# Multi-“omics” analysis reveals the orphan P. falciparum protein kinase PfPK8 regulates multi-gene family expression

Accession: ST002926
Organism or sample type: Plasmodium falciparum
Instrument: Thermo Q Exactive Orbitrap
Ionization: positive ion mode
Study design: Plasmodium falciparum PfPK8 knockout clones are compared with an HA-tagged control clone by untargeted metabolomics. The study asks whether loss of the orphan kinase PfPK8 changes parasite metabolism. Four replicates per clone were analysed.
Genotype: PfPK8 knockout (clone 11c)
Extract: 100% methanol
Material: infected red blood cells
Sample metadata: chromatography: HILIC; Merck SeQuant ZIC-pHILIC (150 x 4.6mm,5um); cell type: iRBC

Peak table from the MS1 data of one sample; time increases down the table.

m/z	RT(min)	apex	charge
472.175	10.82	1.3e5	-
358.270	10.82	1.1e5	-
400.182	10.83	7.0e5	1
760.585	10.83	6.7e5	-
422.178	10.83	6.2e5	1
788.614	10.83	5.0e5	-
190.107	10.83	2.6e5	-
133.099	10.83	1.7e5	-
644.268	10.83	1.4e5	-
417.198	10.83	1.4e5	-
253.121	10.83	1.3e5	-
218.139	10.83	1.1e5	-
746.569	10.85	3.6e5	1
221.092	10.85	3.0e5	-
276.119	10.85	2.9e5	-
171.102	10.85	2.6e5	-
211.593	10.85	2.1e5	-
441.343	10.85	2.0e5	-
101.071	10.85	1.9e5	-
343.190	10.85	1.9e5	-
297.145	10.85	1.7e5	-
313.249	10.85	1.7e5	-
356.755	10.85	1.6e5	-
283.126	10.85	1.6e5	-
279.059	10.85	1.5e5	-
332.183	10.85	1.5e5	-
521.225	10.85	1.2e5	-
444.161	10.85	1.1e5	-
112.039	10.85	1.0e5	-
362.156	10.85	1.0e5	-
291.070	10.87	5.4e5	-
307.044	10.87	5.0e5	-
340.315	10.87	2.8e5	2
734.568	10.87	2.1e5	1
362.217	10.87	1.6e5	-
282.192	10.87	1.4e5	-
511.288	10.87	1.3e5	-
526.373	10.88	2.2e5	-
790.627	10.88	1.4e5	-
246.134	10.88	1.3e5	-
216.179	10.88	1.2e5	-
359.217	10.88	1.1e5	-
171.113	10.90	8.4e5	1
813.684	10.90	4.5e5	1
213.178	10.90	1.3e5	-
307.213	10.90	1.2e5	2
320.171	10.90	1.1e5	-
340.224	10.91	3.5e5	-
761.587	10.91	3.0e5	-
366.187	10.91	2.4e5	-
192.598	10.91	2.3e5	-
166.086	10.91	2.1e5	-
407.172	10.91	1.9e5	-
378.212	10.91	1.7e5	-
763.602	10.91	1.6e5	-
744.553	10.91	1.5e5	-
787.668	10.91	1.5e5	-
358.234	10.91	1.4e5	-
405.808	10.91	1.4e5	-
472.376	10.91	1.2e5	-
163.075	10.91	1.1e5	-
598.418	10.91	1.1e5	-
768.551	10.91	1.1e5	-
320.207	10.91	1.1e5	-
239.149	10.91	1.1e5	-
393.289	10.91	1.1e5	-
299.044	10.91	1.0e5	-
263.196	10.93	9.4e5	-
154.084	10.93	7.4e5	-
146.081	10.93	7.3e5	-
422.144	10.93	3.7e5	1
413.790	10.93	3.3e5	-
816.703	10.93	2.7e5	-
130.966	10.93	2.6e5	-
206.139	10.93	2.2e5	-
463.218	10.93	2.1e5	-
334.186	10.93	1.9e5	-
170.058	10.93	1.8e5	-
132.965	10.93	1.7e5	-
176.066	10.93	1.4e5	-
217.082	10.93	1.3e5	-
212.121	10.93	1.3e5	-
113.060	10.93	1.3e5	-
101.060	10.93	1.1e5	-
758.567	10.93	1.0e5	-
235.092	10.95	5.4e5	-
192.138	10.95	2.0e5	-
455.250	10.95	1.7e5	-
230.114	10.95	1.1e5	-
406.170	10.96	9.6e5	-
349.264	10.96	6.8e5	-
300.203	10.96	3.4e5	-
786.598	10.96	1.5e5	-
302.565	10.96	1.4e5	-
257.074	10.96	1.4e5	-
428.151	10.96	1.3e5	-
278.613	10.96	1.1e5	-
145.134	10.96	1.1e5	-
462.232	10.98	1.6e5	-
340.201	11.00	1.4e5	-
205.126	11.01	1.6e5	-
221.113	11.03	2.1e5	-
412.183	11.03	1.3e5	-
454.849	11.03	1.3e5	-
143.070	11.03	1.3e5	-
156.077	11.03	1.2e5	-
274.164	11.03	1.1e5	-
439.182	11.05	4.4e5	-
100.112	11.05	2.3e5	-
280.139	11.05	1.4e5	-
162.076	11.06	1.1e6	-
477.204	11.06	3.3e5	-
461.164	11.06	2.1e5	-
161.092	11.08	4.6e5	-
215.128	11.08	1.3e5	-
189.160	11.08	1.1e5	-
157.086	11.09	1.3e5	-
153.091	11.09	1.2e5	-
213.160	11.11	1.6e5	-
347.249	11.11	1.4e5	-
327.166	11.11	1.2e5	-
340.327	11.11	1.1e5	-
247.129	11.13	5.7e5	-
349.766	11.13	3.3e5	-
250.118	11.13	3.3e5	-
194.118	11.13	2.9e5	-
339.251	11.13	2.7e5	-
269.111	11.13	1.9e5	-
146.165	11.13	1.4e5	-
414.292	11.13	1.4e5	-
244.174	11.13	1.2e5	-
294.206	11.13	1.2e5	-
477.138	11.13	1.1e5	-
212.128	11.13	1.1e5	-
298.151	11.15	1.0e6	1
242.284	11.15	4.7e5	1
224.128	11.15	3.6e5	-
299.711	11.15	3.3e5	-
172.170	11.15	2.8e5	-
398.202	11.15	2.0e5	-
295.129	11.15	1.5e5	-
462.851	11.15	1.5e5	-
123.055	11.15	1.5e5	-
348.756	11.15	1.4e5	-
790.556	11.15	1.4e5	-
226.144	11.15	1.4e5	-
177.076	11.15	1.3e5	-
85.064	11.15	1.3e5	-
257.150	11.15	1.3e5	-
442.326	11.15	1.1e5	-
336.201	11.15	1.1e5	-
334.161	11.16	1.0e6	1
191.103	11.16	4.1e5	-
786.164	11.16	3.0e5	1
111.044	11.16	2.6e5	-
183.086	11.16	2.4e5	-
159.149	11.16	2.3e5	-
100.112	11.16	2.1e5	-
115.075	11.16	1.9e5	-
258.181	11.16	1.6e5	-
358.234	11.16	1.4e5	-
320.133	11.16	1.3e5	-
238.612	11.16	1.0e5	-
356.143	11.18	4.9e5	-
294.156	11.18	1.5e5	-
232.118	11.18	1.0e5	-
246.170	11.20	1.1e5	-
286.310	11.21	2.3e5	-
465.256	11.21	1.7e5	-
372.117	11.21	1.7e5	-
103.956	11.21	1.1e5	-
314.280	11.21	1.1e5	-
719.541	11.23	1.4e5	-
339.752	11.23	1.3e5	-
808.146	11.25	1.5e5	-
132.114	11.26	3.3e5	-
265.180	11.26	1.7e5	-
132.091	11.28	8.7e5	-
453.275	11.28	1.7e5	-
354.078	11.30	1.4e5	-
263.196	11.31	1.2e6	1
176.066	11.31	3.1e5	-
343.190	11.31	2.7e5	-
326.181	11.31	2.3e5	-
170.058	11.31	2.2e5	-
195.122	11.31	1.7e5	-
133.099	11.31	1.7e5	-
342.259	11.31	1.5e5	-
362.192	11.33	2.4e5	-
248.149	11.33	2.1e5	-
340.805	11.33	1.7e5	-
526.874	11.33	1.5e5	-
370.233	11.33	1.3e5	-
419.315	11.33	1.2e5	-
318.191	11.33	1.2e5	-
132.093	11.34	6.9e5	-
187.125	11.34	6.4e5	-
515.224	11.34	4.2e5	1
187.094	11.34	4.2e5	-
132.141	11.34	1.4e5	-
